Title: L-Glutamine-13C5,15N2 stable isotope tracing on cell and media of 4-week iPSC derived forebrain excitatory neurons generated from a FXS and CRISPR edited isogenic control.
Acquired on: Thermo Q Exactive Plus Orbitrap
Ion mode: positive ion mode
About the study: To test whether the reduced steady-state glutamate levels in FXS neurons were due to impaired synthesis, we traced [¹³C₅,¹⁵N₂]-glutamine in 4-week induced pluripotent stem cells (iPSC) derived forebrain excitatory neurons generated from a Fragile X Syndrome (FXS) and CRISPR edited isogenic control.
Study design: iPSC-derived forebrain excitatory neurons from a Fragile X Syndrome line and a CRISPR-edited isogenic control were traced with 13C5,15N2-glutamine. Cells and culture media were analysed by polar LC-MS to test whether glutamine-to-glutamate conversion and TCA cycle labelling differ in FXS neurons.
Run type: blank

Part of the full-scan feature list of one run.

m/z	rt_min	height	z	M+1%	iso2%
407.106	6.77	8.4e4	-	-	-
426.150	6.77	8.2e4	-	-	-
215.094	6.77	7.6e4	-	-	-
132.066	6.77	7.1e4	-	-	-
198.128	6.77	6.6e4	-	-	-
318.109	6.79	3.4e5	-	-	-
279.159	6.79	2.6e5	-	-	-
103.055	6.79	2.3e5	-	-	-
204.063	6.79	2.2e5	-	-	-
488.170	6.79	1.4e5	-	-	-
193.095	6.79	1.2e5	-	-	-
301.093	6.79	1.1e5	-	-	-
185.165	6.79	9.0e4	-	-	-
182.107	6.79	8.6e4	-	-	-
531.177	6.79	7.3e4	-	-	-
188.128	6.79	6.5e4	-	-	-
206.067	6.79	5.9e4	-	-	-
326.280	6.79	4.5e4	-	-	-
114.066	6.82	6.7e5	-	-	-
220.098	6.82	3.8e5	-	-	-
299.065	6.82	2.6e5	-	-	-
252.048	6.82	2.2e5	-	-	-
445.165	6.82	1.9e5	-	-	-
251.054	6.82	1.8e5	-	-	-
138.055	6.82	8.5e4	-	-	-
166.063	6.82	5.7e4	-	-	-
300.159	6.84	7.6e5	1	12	-
238.108	6.84	1.4e5	-	-	-
708.510	6.84	1.0e5	-	-	-
134.081	6.84	6.6e4	-	-	-
269.211	6.84	5.8e4	-	-	-
360.180	6.86	8.0e5	-	-	-
477.205	6.86	7.0e5	-	-	-
604.215	6.86	5.8e5	-	-	-
284.164	6.86	5.3e5	-	-	-
283.070	6.86	4.6e5	-	-	-
330.059	6.86	4.6e5	-	-	-
302.114	6.86	3.5e5	-	-	-
279.059	6.86	3.1e5	-	-	-
472.176	6.86	2.2e5	-	-	-
297.159	6.86	2.0e5	-	-	-
130.050	6.86	8.1e4	-	-	-
175.123	6.86	5.4e4	-	-	-
376.175	6.89	2.5e5	-	-	-
248.027	6.89	8.7e4	-	-	-
591.153	6.89	6.5e4	-	-	-
186.149	6.89	6.0e4	-	-	-
577.204	6.91	5.0e5	1	31	-
620.210	6.91	2.5e5	-	-	-
443.181	6.91	8.6e4	-	-	-
183.113	6.91	8.3e4	-	-	-
156.991	6.91	7.4e4	-	-	-
165.139	6.91	5.8e4	-	-	-
145.134	6.94	3.4e5	-	-	-
416.373	6.94	2.6e5	-	-	-
333.169	6.94	2.3e5	-	-	-
187.144	6.94	1.7e5	-	-	-
404.071	6.94	1.1e5	-	-	-
213.160	6.94	9.4e4	-	-	-
112.112	6.94	9.1e4	-	-	-
128.144	6.94	6.5e4	-	-	-
224.092	6.96	5.4e5	-	-	-
246.074	6.96	2.8e5	-	-	-
587.224	6.96	2.1e5	-	-	-
178.086	6.96	2.0e5	-	-	-
166.097	6.96	1.2e5	-	-	-
246.112	6.96	1.1e5	-	-	-
453.343	6.96	6.6e4	-	-	-
148.097	6.98	4.3e5	-	-	-
343.190	6.98	3.4e5	-	-	-
148.116	6.98	2.8e5	-	-	-
244.064	6.98	2.8e5	-	-	-
146.980	6.98	2.8e5	-	-	-
731.224	6.98	2.1e5	-	-	-
200.058	6.98	1.8e5	-	-	-
709.240	6.98	1.4e5	-	-	-
448.107	6.98	1.2e5	-	-	-
413.212	6.98	1.1e5	-	-	-
753.204	6.98	1.1e5	-	-	-
308.112	6.98	9.4e4	-	-	-
83.086	6.98	9.3e4	-	-	-
279.093	6.98	8.8e4	-	-	-
290.102	6.98	8.6e4	-	-	-
163.110	7.01	8.1e5	-	-	-
104.107	7.01	6.9e5	-	-	-
388.098	7.01	6.7e5	1	23	-
144.982	7.01	6.0e5	-	-	-
192.086	7.01	5.1e5	-	-	-
204.087	7.01	2.8e5	-	-	-
89.108	7.01	2.6e5	-	-	-
228.102	7.01	1.7e5	-	-	-
75.057	7.01	1.6e5	-	-	-
388.342	7.01	1.3e5	-	-	-
370.130	7.01	1.1e5	-	-	-
138.091	7.01	1.1e5	-	-	-
260.091	7.01	9.0e4	-	-	-
112.040	7.01	7.6e4	-	-	-
226.180	7.01	7.4e4	-	-	-
126.128	7.01	6.9e4	-	-	-
278.101	7.03	8.4e5	-	-	-
102.092	7.03	6.2e5	-	-	-
103.039	7.03	2.6e5	-	-	-
186.076	7.03	2.5e5	-	-	-
213.123	7.03	1.6e5	-	-	-
294.075	7.03	1.6e5	-	-	-
340.259	7.03	9.7e4	-	-	-
101.116	7.03	9.3e4	-	-	-
168.102	7.03	9.0e4	-	-	-
599.185	7.03	8.9e4	-	-	-
88.078	7.03	8.7e4	-	-	-
103.087	7.03	8.7e4	-	-	-
320.098	7.03	8.3e4	-	-	-
200.165	7.03	7.8e4	-	-	-
162.098	7.06	6.0e5	-	-	-
162.046	7.06	2.7e5	-	-	-
410.079	7.06	1.4e5	-	-	-
220.085	7.06	1.3e5	-	-	-
124.041	7.06	1.2e5	-	-	-
193.144	7.06	1.1e5	-	-	-
200.068	7.06	1.1e5	-	-	-
123.078	7.06	1.0e5	-	-	-
101.060	7.06	8.2e4	-	-	-
168.113	7.06	7.6e4	-	-	-
149.082	7.06	7.2e4	-	-	-
105.068	7.06	6.5e4	-	-	-
105.103	7.06	5.6e4	-	-	-
217.154	7.06	5.2e4	-	-	-
188.092	7.08	2.9e5	-	-	-
88.022	7.08	2.3e5	-	-	-
198.124	7.08	1.5e5	-	-	-
151.097	7.08	1.5e5	-	-	-
144.927	7.08	1.5e5	-	-	-
149.060	7.08	1.3e5	-	-	-
340.140	7.08	9.5e4	-	-	-
201.160	7.08	9.3e4	-	-	-
87.045	7.08	7.3e4	-	-	-
180.044	7.08	6.9e4	-	-	-
170.129	7.08	6.8e4	-	-	-
122.007	7.08	6.1e4	-	-	-
95.086	7.08	5.5e4	-	-	-
123.041	7.10	8.6e5	1	12	16
164.067	7.10	4.7e5	1	15	21
128.954	7.10	3.7e5	-	-	-
162.101	7.10	2.9e5	-	-	-
435.200	7.10	1.3e5	-	-	-
97.992	7.10	1.1e5	-	-	-
146.154	7.10	7.9e4	-	-	-
108.045	7.10	6.5e4	-	-	-
114.066	7.13	7.2e5	-	-	-
139.018	7.13	3.9e5	-	-	-
193.134	7.13	1.4e5	-	-	-
280.103	7.13	1.3e5	-	-	-
339.264	7.13	1.1e5	-	-	-
156.150	7.13	7.4e4	-	-	-
197.090	7.13	6.8e4	-	-	-
302.196	7.13	6.4e4	-	-	-
129.055	7.13	5.5e4	-	-	-
210.017	7.15	7.3e5	-	-	-
141.102	7.15	2.1e5	-	-	-
168.138	7.15	1.4e5	-	-	-
192.102	7.15	7.1e4	-	-	-
167.081	7.18	3.4e5	-	-	-
101.108	7.18	2.7e5	-	-	-
116.107	7.18	2.1e5	-	-	-
428.275	7.18	2.1e5	-	-	-
225.991	7.18	1.3e5	-	-	-
421.104	7.18	1.3e5	-	-	-
229.049	7.18	9.7e4	-	-	-
182.118	7.18	9.5e4	-	-	-
404.152	7.18	8.6e4	-	-	-
97.085	7.18	6.6e4	-	-	-
204.009	7.20	5.8e5	-	-	-
74.024	7.20	5.0e5	-	-	-
181.008	7.20	3.6e5	-	-	-
298.103	7.20	2.2e5	-	-	-
167.053	7.20	1.7e5	-	-	-
246.133	7.20	1.5e5	-	-	-
140.082	7.20	1.3e5	-	-	-
97.040	7.20	9.4e4	-	-	-
398.232	7.20	7.8e4	-	-	-
137.082	7.20	6.9e4	-	-	-
271.143	7.20	6.7e4	-	-	-
105.070	7.20	6.7e4	-	-	-
163.087	7.20	6.2e4	-	-	-
279.102	7.20	5.7e4	-	-	-
75.027	7.22	3.2e5	-	-	-
175.108	7.22	2.3e5	-	-	-
168.069	7.22	2.1e5	-	-	-
169.134	7.22	1.1e5	-	-	-
301.093	7.22	1.0e5	-	-	-
394.164	7.22	1.0e5	-	-	-
150.128	7.22	9.2e4	-	-	-
400.244	7.22	7.4e4	-	-	-
455.185	7.22	6.8e4	-	-	-
186.196	7.22	5.8e4	-	-	-
353.192	7.25	5.0e5	-	-	-
194.085	7.25	4.1e5	-	-	-
286.129	7.25	2.2e5	-	-	-
261.108	7.25	1.8e5	-	-	-
203.139	7.25	1.6e5	-	-	-
155.082	7.25	1.5e5	-	-	-
387.161	7.25	9.5e4	-	-	-
167.050	7.25	7.3e4	-	-	-
140.107	7.25	7.1e4	-	-	-
466.189	7.27	9.2e5	-	-	-
509.194	7.27	4.5e5	-	-	-
476.209	7.27	2.7e5	-	-	-
531.177	7.27	1.8e5	-	-	-
372.070	7.27	1.7e5	-	-	-
315.039	7.27	1.0e5	-	-	-
148.087	7.27	8.6e4	-	-	-
211.108	7.27	7.5e4	-	-	-
300.159	7.27	7.4e4	-	-	-
366.062	7.30	5.2e5	-	-	-
299.065	7.30	4.3e5	-	-	-
157.134	7.30	3.2e5	-	-	-
207.080	7.30	3.0e5	-	-	-
284.164	7.30	2.9e5	-	-	-
293.056	7.30	2.3e5	-	-	-
561.176	7.30	1.7e5	-	-	-
237.090	7.30	1.5e5	-	-	-
115.050	7.30	1.1e5	-	-	-
173.092	7.30	9.2e4	-	-	-
178.123	7.32	3.5e5	-	-	-
163.075	7.32	1.6e5	-	-	-
213.094	7.32	1.4e5	-	-	-
431.083	7.32	1.3e5	-	-	-
220.133	7.32	1.1e5	-	-	-
284.331	7.32	9.7e4	-	-	-
244.064	7.34	7.9e5	-	-	-
432.080	7.34	5.7e5	1	21	-
239.139	7.34	5.5e5	-	-	-
274.074	7.34	2.7e5	-	-	-
354.102	7.34	2.3e5	-	-	-
180.066	7.34	1.4e5	-	-	-
82.026	7.34	1.1e5	-	-	-
156.984	7.34	1.0e5	-	-	-
232.064	7.34	8.7e4	-	-	-
325.052	7.34	8.5e4	-	-	-
175.144	7.34	8.0e4	-	-	-
510.057	7.34	7.7e4	-	-	-
170.097	7.34	6.8e4	-	-	-
208.082	7.37	2.5e5	-	-	-
277.199	7.37	2.0e5	-	-	-
190.071	7.37	2.0e5	-	-	-
210.076	7.37	2.0e5	-	-	-
212.104	7.37	1.8e5	-	-	-
340.047	7.37	1.8e5	-	-	-
198.011	7.37	1.6e5	-	-	-
715.062	7.37	1.3e5	-	-	-
338.050	7.37	1.3e5	-	-	-
239.149	7.37	1.2e5	-	-	-
129.055	7.37	1.1e5	-	-	-
297.159	7.37	1.0e5	-	-	-
163.133	7.37	9.4e4	-	-	-
174.076	7.37	8.7e4	-	-	-
414.069	7.37	7.9e4	-	-	-
232.118	7.37	7.8e4	-	-	-
134.060	7.37	7.5e4	-	-	-
709.073	7.37	7.2e4	-	-	-
212.128	7.37	6.2e4	-	-	-
212.074	7.37	6.2e4	-	-	-
192.087	7.39	4.4e5	-	-	-
168.066	7.39	3.7e5	-	-	-
202.068	7.39	2.0e5	-	-	-
713.067	7.39	1.8e5	-	-	-
711.069	7.39	1.2e5	-	-	-
499.057	7.39	1.0e5	-	-	-
100.051	7.39	9.6e4	-	-	-
122.060	7.39	9.5e4	-	-	-
446.053	7.39	9.3e4	-	-	-
336.092	7.39	8.4e4	-	-	-
163.112	7.39	7.9e4	-	-	-
386.092	7.42	5.1e5	-	-	-
80.948	7.42	3.1e5	-	-	-
218.102	7.42	2.5e5	-	-	-
388.108	7.42	2.3e5	-	-	-
200.092	7.42	2.2e5	-	-	-
310.130	7.42	1.8e5	-	-	-
140.071	7.42	1.7e5	-	-	-
182.033	7.42	1.3e5	-	-	-
170.081	7.42	1.2e5	-	-	-
464.070	7.42	9.0e4	-	-	-
140.107	7.42	8.0e4	-	-	-
214.108	7.44	4.6e5	-	-	-
263.070	7.44	3.5e5	-	-	-
205.068	7.44	2.4e5	-	-	-
144.102	7.44	2.2e5	-	-	-
212.086	7.44	2.1e5	-	-	-
282.149	7.44	1.6e5	-	-	-
215.094	7.44	1.5e5	-	-	-
156.102	7.44	1.4e5	-	-	-
108.081	7.44	9.8e4	-	-	-
117.066	7.44	9.2e4	-	-	-
340.140	7.44	8.5e4	-	-	-
196.098	7.46	9.0e5	-	-	-
266.123	7.46	4.6e5	-	-	-
231.145	7.46	2.7e5	-	-	-
136.022	7.46	2.5e5	-	-	-
228.232	7.46	1.8e5	-	-	-
493.206	7.46	1.7e5	-	-	-
236.104	7.46	1.6e5	-	-	-
223.075	7.46	1.4e5	-	-	-
284.117	7.46	1.4e5	-	-	-
391.284	7.46	1.2e5	-	-	-
385.095	7.46	1.2e5	-	-	-
295.158	7.46	8.7e4	-	-	-
183.113	7.46	7.9e4	-	-	-
326.082	7.49	7.0e5	-	-	-
267.174	7.49	6.0e5	1	18	-
381.150	7.49	3.3e5	-	-	-
121.076	7.49	2.4e5	-	-	-
164.092	7.49	1.7e5	-	-	-
342.056	7.49	1.7e5	-	-	-
127.123	7.49	1.6e5	-	-	-
629.175	7.49	1.5e5	-	-	-
165.102	7.49	1.3e5	-	-	-
134.081	7.49	1.3e5	-	-	-
179.118	7.49	1.2e5	-	-	-
119.086	7.49	1.0e5	-	-	-
210.113	7.49	9.3e4	-	-	-
154.134	7.49	6.7e4	-	-	-
188.128	7.49	6.0e4	-	-	-
403.132	7.51	6.8e5	-	-	-
102.128	7.51	4.6e5	-	-	-
607.196	7.51	4.5e5	-	-	-
172.097	7.51	2.2e5	-	-	-
229.130	7.51	1.4e5	-	-	-
138.091	7.51	1.2e5	-	-	-
208.118	7.51	1.1e5	-	-	-
195.113	7.51	1.1e5	-	-	-
143.118	7.51	9.7e4	-	-	-
106.053	7.51	9.0e4	-	-	-
233.107	7.51	7.2e4	-	-	-
85.029	7.53	4.8e5	-	-	-
190.107	7.53	3.4e5	-	-	-
364.121	7.53	3.0e5	-	-	-
354.079	7.53	1.9e5	-	-	-
360.096	7.53	1.5e5	-	-	-
394.164	7.53	1.4e5	-	-	-
146.092	7.53	1.2e5	-	-	-
125.082	7.53	1.2e5	-	-	-
183.161	7.53	7.5e4	-	-	-
71.033	7.53	7.0e4	-	-	-
515.189	7.56	9.0e5	1	23	-
593.198	7.56	7.2e5	1	20	-
70.529	7.56	4.6e5	-	-	-
172.116	7.56	3.5e5	-	-	-
241.129	7.56	3.2e5	-	-	-
247.140	7.56	3.0e5	-	-	-
503.227	7.56	2.8e5	-	-	-
585.197	7.56	2.2e5	-	-	-
571.215	7.56	1.8e5	-	-	-
112.040	7.56	1.3e5	-	-	-
222.122	7.56	1.1e5	-	-	-
154.050	7.56	7.7e4	-	-	-
470.167	7.58	9.3e5	1	25	-
491.153	7.58	5.4e5	-	-	-
542.199	7.58	4.5e5	1	25	-
508.124	7.58	4.4e5	-	-	-
525.209	7.58	4.3e5	-	-	-
276.144	7.58	4.3e5	-	-	-
469.171	7.58	3.9e5	-	-	-
114.055	7.58	3.8e5	-	-	-
472.183	7.58	3.4e5	-	-	-
520.217	7.58	2.9e5	-	-	-
465.157	7.58	2.8e5	-	-	-
601.177	7.58	2.0e5	-	-	-
313.086	7.58	2.0e5	-	-	-
76.024	7.58	1.9e5	-	-	-
256.115	7.58	1.8e5	-	-	-
290.064	7.58	1.8e5	-	-	-
87.045	7.58	1.5e5	-	-	-
140.126	7.58	1.4e5	-	-	-
105.045	7.58	1.4e5	-	-	-
73.200	7.58	1.4e5	-	-	-
187.108	7.58	1.2e5	-	-	-
190.050	7.58	1.1e5	-	-	-
187.080	7.58	1.0e5	-	-	-
98.061	7.61	7.6e5	-	-	-
202.107	7.61	4.0e5	-	-	-
278.248	7.61	2.1e5	-	-	-
202.069	7.61	1.8e5	-	-	-
660.225	7.61	1.5e5	-	-	-
326.123	7.61	1.4e5	-	-	-
174.076	7.61	1.3e5	-	-	-
260.110	7.63	4.9e5	-	-	-
120.081	7.63	4.1e5	-	-	-
109.029	7.63	3.3e5	-	-	-
250.568	7.63	2.5e5	-	-	-
638.243	7.63	2.4e5	-	-	-
672.212	7.63	2.3e5	-	-	-
484.151	7.63	2.2e5	-	-	-
198.076	7.63	2.0e5	-	-	-
142.134	7.63	1.8e5	-	-	-
242.100	7.63	1.6e5	-	-	-
236.113	7.63	1.5e5	-	-	-
382.110	7.63	1.5e5	-	-	-
156.066	7.63	1.4e5	-	-	-
126.055	7.65	8.8e5	-	-	-
